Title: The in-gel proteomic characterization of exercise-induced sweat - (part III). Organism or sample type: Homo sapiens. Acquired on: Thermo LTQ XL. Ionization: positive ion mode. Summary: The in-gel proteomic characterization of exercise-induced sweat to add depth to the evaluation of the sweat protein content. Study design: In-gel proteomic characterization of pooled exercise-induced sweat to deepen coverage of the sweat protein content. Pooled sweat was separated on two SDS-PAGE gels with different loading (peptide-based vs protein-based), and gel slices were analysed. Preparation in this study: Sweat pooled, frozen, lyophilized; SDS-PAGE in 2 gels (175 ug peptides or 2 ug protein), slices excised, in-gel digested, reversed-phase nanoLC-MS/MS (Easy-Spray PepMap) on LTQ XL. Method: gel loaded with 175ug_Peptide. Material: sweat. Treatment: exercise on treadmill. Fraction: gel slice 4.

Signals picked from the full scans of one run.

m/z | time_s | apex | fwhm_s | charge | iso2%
1345.897 | 2117 | 7.6e4 | 26 | - | -
1346.231 | 2117 | 6.5e4 | 26 | - | -
1346.565 | 2117 | 4.8e4 | 26 | - | -
1690.727 | 2117 | 2.8e4 | 26 | - | -
819.289 | 2117 | 1.7e4 | 51 | - | -
1609.200 | 2117 | 1.3e4 | 35 | - | -
528.193 | 2117 | 1.3e4 | 44 | - | -
545.015 | 2153 | 2.2e4 | 63 | - | -
1291.631 | 2198 | 3.1e4 | 37 | 1 | -
1697.807 | 2198 | 1.2e4 | 64 | - | -
1420.673 | 2207 | 3.5e4 | 37 | 1 | 25
1408.739 | 2226 | 3.4e5 | 28 | 1 | 29
1045.558 | 2226 | 3.0e5 | 28 | 1 | 19
668.362 | 2226 | 2.9e5 | 28 | 1 | -
781.446 | 2226 | 2.2e5 | 28 | 1 | -
505.298 | 2226 | 2.2e5 | 28 | 1 | -
944.510 | 2226 | 2.2e5 | 28 | 1 | 10
404.251 | 2226 | 1.8e5 | 28 | 1 | -
1245.675 | 2226 | 1.2e5 | 28 | 1 | 23
465.235 | 2226 | 1.1e5 | 28 | - | -
447.224 | 2226 | 1.1e5 | 28 | - | -
378.203 | 2226 | 1.1e5 | 28 | - | -
1158.643 | 2226 | 1.0e5 | 28 | 1 | -
360.192 | 2226 | 6.2e4 | 28 | - | -
704.873 | 2226 | 5.6e4 | 28 | 2 | -
364.187 | 2226 | 3.2e4 | 28 | - | -
435.224 | 2226 | 3.0e4 | 28 | - | -
715.864 | 2226 | 3.0e4 | 28 | - | -
1067.540 | 2226 | 2.7e4 | 28 | - | -
734.836 | 2226 | 1.9e4 | 37 | - | -
610.288 | 2226 | 1.8e4 | 28 | - | -
487.288 | 2226 | 1.4e4 | 28 | - | -
1180.624 | 2226 | 1.0e4 | 92 | - | -
650.352 | 2226 | 8.7e3 | 37 | - | -
961.967 | 2253 | 4.2e4 | 27 | 2 | -
375.203 | 2253 | 1.6e4 | 37 | - | -
1564.640 | 2262 | 3.9e4 | 27 | 1 | -
657.236 | 2271 | 1.3e5 | 46 | 1 | 6
961.504 | 2271 | 1.2e5 | 28 | 1 | -
458.188 | 2271 | 9.3e4 | 28 | - | -
465.282 | 2271 | 6.2e4 | 37 | - | -
1564.975 | 2271 | 5.2e4 | 27 | - | -
994.512 | 2271 | 5.2e4 | 46 | - | -
1108.555 | 2271 | 5.1e4 | 28 | - | -
1565.308 | 2271 | 4.7e4 | 27 | - | -
676.378 | 2271 | 4.7e4 | 37 | - | -
823.447 | 2271 | 4.0e4 | 37 | - | -
437.288 | 2271 | 3.7e4 | 28 | - | -
1209.603 | 2271 | 2.8e4 | 37 | - | -
1579.627 | 2271 | 2.4e4 | 37 | - | -
1572.634 | 2271 | 1.8e4 | 56 | - | -
352.199 | 2271 | 1.7e4 | 46 | - | -
359.172 | 2271 | 1.4e4 | 46 | - | -
1080.561 | 2271 | 1.4e4 | 74 | - | -
710.839 | 2271 | 1.1e4 | 101 | - | -
977.499 | 2271 | 1.0e4 | 93 | - | -
1101.462 | 2281 | 3.0e4 | 28 | - | -
1574.642 | 2281 | 1.1e4 | 47 | - | -
1110.036 | 2328 | 6.1e4 | 28 | 2 | -
1104.060 | 2367 | 1.1e5 | 21 | 2 | -
1296.754 | 2384 | 2.3e5 | 28 | 1 | 22
1086.617 | 2384 | 1.8e5 | 28 | 1 | 16
686.384 | 2384 | 1.7e5 | 28 | 1 | -
886.500 | 2384 | 1.2e5 | 28 | 1 | 8
937.501 | 2384 | 1.2e5 | 35 | 2 | -
578.246 | 2384 | 9.4e4 | 28 | 1 | -
985.569 | 2384 | 7.8e4 | 28 | 1 | 13
1199.701 | 2384 | 4.4e4 | 28 | 1 | -
785.453 | 2384 | 4.1e4 | 28 | 1 | -
376.187 | 2384 | 3.8e4 | 28 | - | -
1613.842 | 2384 | 3.6e4 | 28 | 1 | -
788.384 | 2384 | 3.0e4 | 28 | 1 | -
675.299 | 2384 | 3.0e4 | 28 | - | -
1411.780 | 2384 | 2.9e4 | 28 | 1 | -
465.162 | 2384 | 2.6e4 | 28 | - | -
1498.814 | 2384 | 2.2e4 | 28 | 1 | -
560.236 | 2384 | 2.2e4 | 28 | - | -
889.432 | 2384 | 1.9e4 | 28 | - | -
648.881 | 2384 | 1.8e4 | 28 | - | -
1188.618 | 2384 | 1.7e4 | 38 | 1 | -
988.500 | 2384 | 1.3e4 | 47 | - | -
350.135 | 2384 | 7.3e3 | 56 | - | -
1180.623 | 2402 | 2.7e4 | 28 | 1 | -
930.494 | 2402 | 2.4e4 | 28 | 2 | -
708.405 | 2402 | 2.3e4 | 28 | - | -
1051.580 | 2402 | 2.2e4 | 37 | - | -
501.303 | 2402 | 1.8e4 | 28 | - | -
1218.603 | 2402 | 7.9e3 | 63 | - | -
1110.037 | 2412 | 8.1e4 | 37 | 2 | -
1121.528 | 2412 | 1.4e4 | 56 | - | -
1414.848 | 2435 | 7.7e3 | 51 | - | -
1045.565 | 2444 | 8.3e4 | 60 | 1 | 15
932.481 | 2444 | 6.4e4 | 42 | 1 | -
1108.555 | 2444 | 6.2e4 | 42 | 1 | -
1201.692 | 2444 | 5.6e4 | 42 | 1 | -
465.282 | 2444 | 5.5e4 | 42 | 1 | -
1008.544 | 2444 | 5.4e4 | 28 | 2 | -
758.417 | 2444 | 5.4e4 | 42 | 1 | -
994.512 | 2444 | 5.0e4 | 42 | 1 | -
1209.603 | 2444 | 4.7e4 | 33 | 1 | 29
458.189 | 2444 | 4.3e4 | 42 | - | -
823.447 | 2444 | 3.7e4 | 33 | 1 | 12
1187.677 | 2444 | 3.6e4 | 33 | - | -
676.378 | 2444 | 3.4e4 | 51 | 1 | -
1314.776 | 2444 | 3.1e4 | 60 | 1 | -
1001.537 | 2444 | 2.8e4 | 28 | 2 | -
845.449 | 2444 | 2.5e4 | 33 | 1 | -
1065.588 | 2444 | 2.3e4 | 88 | - | -
795.452 | 2444 | 2.2e4 | 51 | 1 | -
1427.861 | 2444 | 1.8e4 | 60 | - | -
1558.903 | 2444 | 1.6e4 | 33 | 1 | -
772.946 | 2444 | 1.5e4 | 37 | - | -
590.326 | 2444 | 1.5e4 | 33 | - | -
1191.592 | 2444 | 1.5e4 | 46 | - | -
661.363 | 2444 | 1.4e4 | 69 | - | -
1300.760 | 2444 | 1.3e4 | 69 | 1 | -
1544.886 | 2444 | 1.2e4 | 28 | - | -
1058.079 | 2444 | 1.2e4 | 28 | 2 | -
1091.528 | 2444 | 1.1e4 | 46 | - | -
376.195 | 2444 | 9.9e3 | 33 | - | -
1109.256 | 2444 | 9.4e3 | 55 | - | -
1080.560 | 2444 | 8.5e3 | 69 | - | -
644.280 | 2444 | 8.5e3 | 97 | - | -
441.162 | 2444 | 7.9e3 | 42 | - | -
473.214 | 2444 | 7.9e3 | 60 | - | -
938.489 | 2444 | 7.7e3 | 79 | - | -
430.193 | 2444 | 7.3e3 | 79 | - | -
1114.261 | 2454 | 1.3e4 | 42 | - | -
1108.922 | 2454 | 1.1e4 | 46 | - | -
371.172 | 2454 | 8.9e3 | 46 | - | -
679.512 | 2481 | 1.9e4 | 28 | - | -
1701.520 | 2509 | 1.2e4 | 74 | - | -
1184.706 | 2519 | 2.2e4 | 29 | - | -
995.497 | 2519 | 1.0e4 | 74 | - | -
1583.525 | 2519 | 9.8e3 | 141 | - | -
1210.584 | 2519 | 8.5e3 | 111 | 1 | -
1216.537 | 2528 | 5.0e5 | 29 | 1 | 24
1109.539 | 2528 | 1.5e4 | 56 | - | -
1487.621 | 2528 | 9.5e3 | 38 | - | -
359.171 | 2528 | 8.5e3 | 56 | - | -
1139.526 | 2538 | 3.0e4 | 28 | - | -
1702.271 | 2538 | 1.0e4 | 141 | - | -
413.167 | 2538 | 9.2e3 | 65 | - | -
1661.003 | 2538 | 8.5e3 | 65 | - | -
1087.580 | 2547 | 1.9e6 | 27 | 1 | 19
355.177 | 2547 | 5.3e5 | 27 | - | -
454.245 | 2547 | 4.1e5 | 27 | - | -
728.431 | 2547 | 3.3e5 | 27 | - | -
1186.648 | 2547 | 3.3e5 | 27 | - | -
696.372 | 2547 | 1.8e5 | 27 | - | -
360.156 | 2547 | 1.8e5 | 27 | - | -
411.224 | 2547 | 1.7e5 | 27 | - | -
843.458 | 2547 | 8.3e4 | 37 | - | -
991.530 | 2547 | 2.7e4 | 47 | - | -
431.193 | 2547 | 2.1e4 | 37 | - | -
1679.760 | 2547 | 1.2e4 | 93 | - | -
1580.732 | 2556 | 2.1e4 | 45 | - | -
937.479 | 2556 | 1.6e4 | 36 | 2 | -
1579.980 | 2556 | 1.6e4 | 112 | - | -
1701.768 | 2556 | 1.5e4 | 93 | - | -
1626.346 | 2556 | 1.0e4 | 74 | - | -
1661.257 | 2556 | 1.0e4 | 112 | - | -
1449.721 | 2556 | 1.0e4 | 45 | 1 | -
1585.131 | 2565 | 1.4e4 | 73 | - | -
1584.729 | 2565 | 1.2e4 | 73 | 1 | 46
1552.921 | 2565 | 1.0e4 | 112 | - | -
1584.932 | 2565 | 9.9e3 | 84 | - | -
1620.737 | 2565 | 7.2e3 | 149 | - | -
1055.496 | 2583 | 1.0e4 | 57 | - | -
589.262 | 2592 | 1.8e4 | 121 | - | -
1744.038 | 2592 | 1.3e4 | 28 | - | -
1580.980 | 2592 | 1.1e4 | 84 | - | -
544.293 | 2592 | 1.1e4 | 74 | - | -
1199.071 | 2592 | 9.2e3 | 48 | - | -
1585.332 | 2592 | 8.0e3 | 103 | - | -
1702.770 | 2592 | 7.9e3 | 150 | 2 | -
1743.789 | 2592 | 7.9e3 | 95 | 2 | -
1663.262 | 2602 | 2.5e4 | 107 | 1 | -
1552.519 | 2602 | 1.8e4 | 65 | - | -
1583.728 | 2602 | 1.1e4 | 103 | - | -
1626.148 | 2602 | 9.2e3 | 57 | - | -
1403.835 | 2602 | 7.5e3 | 105 | - | -
1551.245 | 2611 | 2.1e4 | 94 | 2 | -
1663.763 | 2611 | 1.8e4 | 58 | - | -
1662.509 | 2611 | 1.6e4 | 48 | 2 | -
1590.485 | 2611 | 1.5e4 | 67 | - | -
1670.258 | 2611 | 1.0e4 | 101 | - | -
1330.610 | 2611 | 8.8e3 | 67 | - | -
1667.009 | 2611 | 8.2e3 | 76 | - | -
1744.539 | 2611 | 7.5e3 | 67 | - | -
528.193 | 2621 | 1.1e4 | 267 | - | -
1590.236 | 2621 | 9.6e3 | 160 | - | -
1703.025 | 2621 | 8.1e3 | 85 | - | -
1704.520 | 2621 | 7.5e3 | 110 | - | -
1704.774 | 2631 | 7.9e3 | 95 | - | -
1121.528 | 2650 | 3.8e4 | 28 | 1 | -
1234.611 | 2650 | 1.2e4 | 28 | - | -
1192.653 | 2669 | 4.9e4 | 22 | 1 | -
1291.721 | 2669 | 2.9e4 | 22 | - | -
1121.615 | 2669 | 2.2e4 | 22 | - | -
1009.534 | 2669 | 1.4e4 | 22 | - | -
1363.761 | 2669 | 1.0e4 | 28 | - | -
416.214 | 2669 | 1.0e4 | 43 | - | -
1461.856 | 2688 | 7.7e3 | 70 | - | -
871.431 | 2702 | 2.2e4 | 33 | 1 | -
383.266 | 2702 | 1.5e4 | 51 | - | -
1196.608 | 2730 | 6.1e5 | 37 | 1 | 21
580.273 | 2730 | 4.7e5 | 37 | 1 | 4
748.363 | 2730 | 3.8e5 | 37 | 1 | 7
481.204 | 2730 | 2.4e5 | 37 | 1 | -
1309.692 | 2730 | 2.0e5 | 37 | 1 | -
895.432 | 2730 | 2.0e5 | 37 | 1 | 13
939.470 | 2730 | 1.5e5 | 37 | 1 | 11
1380.730 | 2730 | 1.4e5 | 37 | 1 | 31
1139.586 | 2730 | 1.4e5 | 37 | 1 | 22
552.278 | 2730 | 9.9e4 | 37 | - | -
1052.554 | 2730 | 8.8e4 | 37 | 1 | -
1094.528 | 2730 | 7.5e4 | 37 | 1 | 18
710.399 | 2730 | 7.2e4 | 37 | 1 | -
825.427 | 2730 | 5.6e4 | 37 | 1 | -
366.178 | 2730 | 5.2e4 | 37 | - | -
1202.612 | 2730 | 5.2e4 | 37 | 1 | -
1508.789 | 2730 | 4.8e4 | 28 | 1 | -
469.256 | 2730 | 4.6e4 | 37 | - | -
597.315 | 2730 | 4.5e4 | 28 | - | -
1023.491 | 2730 | 4.5e4 | 37 | 1 | -
867.437 | 2730 | 3.8e4 | 37 | 1 | -
1203.113 | 2730 | 3.2e4 | 37 | - | -
720.369 | 2730 | 2.8e4 | 37 | - | -
677.326 | 2730 | 2.6e4 | 37 | 1 | -
444.224 | 2730 | 2.1e4 | 28 | - | -
1179.579 | 2730 | 1.9e4 | 28 | - | -
487.215 | 2730 | 1.9e4 | 28 | - | -
1491.759 | 2730 | 1.8e4 | 51 | 1 | -
1116.183 | 2730 | 1.6e4 | 64 | - | -
1312.701 | 2730 | 1.6e4 | 37 | - | -
1178.596 | 2730 | 1.6e4 | 55 | - | -
515.262 | 2730 | 1.5e4 | 46 | - | -
409.220 | 2730 | 1.5e4 | 73 | - | -
600.299 | 2730 | 1.5e4 | 37 | - | -
430.194 | 2730 | 1.3e4 | 28 | - | -
547.767 | 2730 | 1.2e4 | 46 | 2 | -
448.220 | 2730 | 1.2e4 | 37 | - | -
1179.260 | 2730 | 1.1e4 | 46 | - | -
1207.614 | 2730 | 1.0e4 | 37 | - | -
452.230 | 2730 | 9.7e3 | 28 | - | -
1077.502 | 2730 | 7.6e3 | 28 | - | -
1115.984 | 2748 | 1.1e4 | 78 | - | -
878.438 | 2757 | 8.7e4 | 92 | 1 | -
779.369 | 2757 | 7.0e4 | 130 | 1 | 5
1112.784 | 2757 | 5.2e4 | 27 | - | -
1112.984 | 2757 | 3.5e4 | 65 | - | -
991.522 | 2757 | 2.7e4 | 92 | 1 | 13
1113.384 | 2757 | 2.6e4 | 92 | - | -
551.258 | 2757 | 2.2e4 | 130 | - | -
1112.583 | 2757 | 2.1e4 | 36 | - | -
1045.566 | 2757 | 2.1e4 | 74 | 1 | -
1201.692 | 2757 | 1.7e4 | 112 | 1 | -
1008.547 | 2757 | 1.7e4 | 27 | 2 | -
1116.382 | 2757 | 1.6e4 | 74 | - | -
779.954 | 2757 | 1.4e4 | 65 | 2 | -
437.215 | 2757 | 1.4e4 | 55 | - | -
664.342 | 2757 | 1.3e4 | 102 | - | -
1470.777 | 2757 | 1.2e4 | 78 | - | -
758.416 | 2757 | 1.0e4 | 144 | - | -
1177.587 | 2757 | 1.0e4 | 121 | - | -
1314.777 | 2757 | 9.2e3 | 65 | 1 | -
1142.847 | 2757 | 8.6e3 | 46 | - | -
1110.586 | 2757 | 8.3e3 | 74 | 2 | -
850.443 | 2757 | 7.4e3 | 130 | - | -
1144.246 | 2757 | 7.4e3 | 55 | - | -
666.285 | 2757 | 7.3e3 | 176 | - | -
1143.099 | 2767 | 1.1e4 | 74 | - | -
1279.066 | 2785 | 1.5e4 | 37 | 2 | -
1370.098 | 2785 | 1.1e4 | 103 | - | -
1442.873 | 2794 | 3.9e4 | 37 | 1 | -
1442.622 | 2794 | 2.9e4 | 37 | 2 | -
1443.374 | 2794 | 2.9e4 | 56 | - | -
1278.816 | 2794 | 1.5e4 | 56 | - | -
1126.552 | 2794 | 1.0e4 | 37 | - | -
1154.700 | 2794 | 1.0e4 | 28 | - | -
1370.600 | 2794 | 8.7e3 | 93 | - | -
1442.371 | 2794 | 7.7e3 | 47 | - | -
1369.847 | 2794 | 7.5e3 | 84 | 2 | -
1366.851 | 2813 | 1.0e4 | 37 | - | -
1202.546 | 2822 | 8.6e3 | 56 | - | -
1293.326 | 2822 | 7.3e3 | 65 | - | -
871.433 | 2831 | 2.3e4 | 47 | - | -
383.266 | 2831 | 1.3e4 | 74 | - | -
1174.762 | 2860 | 7.5e3 | 55 | 2 | -
360.156 | 2905 | 9.3e3 | 78 | - | -
1087.580 | 2909 | 1.2e5 | 31 | 1 | 16
728.431 | 2909 | 1.4e4 | 50 | - | -
366.140 | 2928 | 1.1e5 | 104 | 1 | -
657.236 | 2928 | 8.0e4 | 112 | 1 | 5
1438.875 | 2928 | 4.5e4 | 57 | 2 | -
1438.624 | 2928 | 3.8e4 | 38 | 2 | -
1274.817 | 2928 | 2.1e4 | 38 | 1 | -
1366.100 | 2928 | 2.1e4 | 43 | 1 | -
1274.566 | 2928 | 1.7e4 | 43 | 2 | -
1366.600 | 2928 | 1.5e4 | 48 | - | -
1234.305 | 2928 | 1.1e4 | 38 | - | -
1446.124 | 2928 | 1.1e4 | 60 | 1 | -
1202.042 | 2928 | 1.0e4 | 38 | 1 | -
1445.873 | 2928 | 7.4e3 | 71 | 2 | -
1216.610 | 2938 | 1.8e4 | 29 | - | -
1365.851 | 2938 | 1.2e4 | 60 | 2 | -
528.193 | 2938 | 1.1e4 | 48 | - | -
1275.318 | 2938 | 1.1e4 | 57 | - | -
1201.791 | 2938 | 8.2e3 | 57 | 2 | -
1234.805 | 2938 | 7.7e3 | 57 | - | -
1151.502 | 2938 | 7.4e3 | 66 | - | -
377.119 | 2990 | 1.0e4 | 32 | 1 | -
1275.567 | 2994 | 8.7e3 | 44 | - | -
1116.184 | 3017 | 8.2e3 | 7 | - | -
461.252 | 3072 | 8.0e3 | 12 | - | -
512.198 | 3100 | 8.6e3 | 25 | 1 | -
1286.296 | 3105 | 7.6e3 | 11 | - | -
1593.682 | 3119 | 1.2e4 | 18 | - | -
1593.348 | 3119 | 1.1e4 | 21 | 1 | -
1593.013 | 3119 | 1.1e4 | 21 | 1 | -
1600.676 | 3119 | 7.5e3 | 21 | - | -
547.304 | 3137 | 1.1e4 | 12 | - | -
356.070 | 3139 | 1.1e4 | 13 | - | -
1382.089 | 3139 | 8.3e3 | 7 | - | -
1382.340 | 3139 | 7.5e3 | 5 | - | -
418.996 | 3173 | 8.3e3 | 281 | - | -
512.198 | 3183 | 9.3e3 | 27 | - | -
427.246 | 3197 | 2.8e4 | 20 | 1 | -
1587.682 | 3197 | 8.7e3 | 18 | 1 | -
351.233 | 3197 | 8.6e3 | 32 | - | -
1588.017 | 3208 | 9.0e3 | 25 | - | -
441.210 | 3219 | 1.2e4 | 12 | - | -
353.231 | 3270 | 7.7e3 | 56 | - | -
393.298 | 3324 | 1.8e4 | 23 | 1 | -
1359.322 | 3337 | 7.7e3 | 16 | 2 | -
486.283 | 3337 | 7.4e3 | 17 | - | -
366.140 | 3340 | 2.6e4 | 26 | - | -
657.236 | 3342 | 4.9e4 | 21 | 1 | 6
609.388 | 3344 | 1.5e4 | 13 | - | -
543.377 | 3352 | 9.4e3 | 21 | - | -
455.226 | 3374 | 1.7e4 | 12 | - | -
427.246 | 3388 | 3.9e4 | 28 | 1 | -
369.243 | 3388 | 2.1e4 | 16 | 1 | -
422.291 | 3388 | 1.6e4 | 19 | 1 | -
351.233 | 3388 | 1.5e4 | 27 | - | -
443.211 | 3390 | 8.2e3 | 18 | - | -
477.367 | 3394 | 8.5e3 | 42 | - | -
429.262 | 3409 | 4.1e5 | 35 | 1 | -
353.248 | 3409 | 3.7e5 | 27 | 1 | -
424.306 | 3409 | 2.1e5 | 27 | 1 | -
371.259 | 3409 | 1.5e5 | 27 | 1 | -
389.269 | 3409 | 1.1e5 | 27 | 1 | -
487.220 | 3409 | 3.6e4 | 25 | - | -
445.226 | 3409 | 3.5e4 | 27 | - | -
463.237 | 3409 | 2.6e4 | 35 | - | -
433.233 | 3409 | 2.2e4 | 25 | - | -
514.239 | 3409 | 1.9e4 | 34 | - | -
503.185 | 3409 | 1.8e4 | 34 | - | -
443.188 | 3409 | 1.5e4 | 25 | - | -
569.214 | 3409 | 1.4e4 | 34 | - | -
425.178 | 3409 | 1.1e4 | 25 | - | -
445.236 | 3409 | 1.0e4 | 34 | - | -
455.225 | 3417 | 2.1e4 | 30 | - | -
435.236 | 3417 | 1.6e4 | 26 | - | -
657.236 | 3426 | 4.2e4 | 35 | 1 | -
407.280 | 3426 | 2.3e4 | 33 | - | -
451.244 | 3426 | 2.1e4 | 42 | - | -
404.241 | 3445 | 1.9e4 | 21 | 1 | -
351.263 | 3461 | 1.5e4 | 11 | - | -
391.210 | 3470 | 7.8e3 | 18 | - | -
668.460 | 3473 | 4.7e4 | 21 | - | -
404.276 | 3473 | 3.1e4 | 21 | - | -
686.471 | 3473 | 2.3e4 | 21 | - | -
485.334 | 3473 | 1.7e4 | 21 | - | -
452.301 | 3473 | 7.2e3 | 54 | - | -
455.226 | 3482 | 2.9e4 | 21 | - | -
353.231 | 3482 | 2.9e4 | 21 | - | -
1196.610 | 3482 | 1.9e4 | 30 | 1 | -
369.226 | 3482 | 1.5e4 | 37 | - | -
351.215 | 3482 | 1.4e4 | 30 | 1 | -
367.210 | 3482 | 1.3e4 | 28 | - | -
383.205 | 3482 | 9.4e3 | 45 | - | -
383.259 | 3482 | 9.0e3 | 28 | - | -
1087.581 | 3491 | 2.0e4 | 34 | - | -
382.260 | 3491 | 1.5e4 | 25 | - | -
364.270 | 3491 | 1.1e4 | 33 | - | -
422.291 | 3498 | 1.6e5 | 24 | - | -
387.254 | 3498 | 7.3e4 | 24 | - | -
351.233 | 3498 | 4.9e4 | 33 | - | -
369.243 | 3498 | 4.5e4 | 33 | 1 | -
355.264 | 3507 | 6.2e6 | 25 | - | -
373.274 | 3507 | 3.3e6 | 25 | - | -
372.262 | 3507 | 2.5e4 | 33 | - | -
415.233 | 3507 | 8.8e3 | 54 | - | -
376.270 | 3515 | 1.7e4 | 42 | - | -
475.365 | 3523 | 2.6e4 | 27 | 1 | -
795.544 | 3542 | 2.3e4 | 39 | - | -
801.497 | 3552 | 1.5e4 | 49 | 1 | -
977.603 | 3552 | 1.0e4 | 59 | - | -
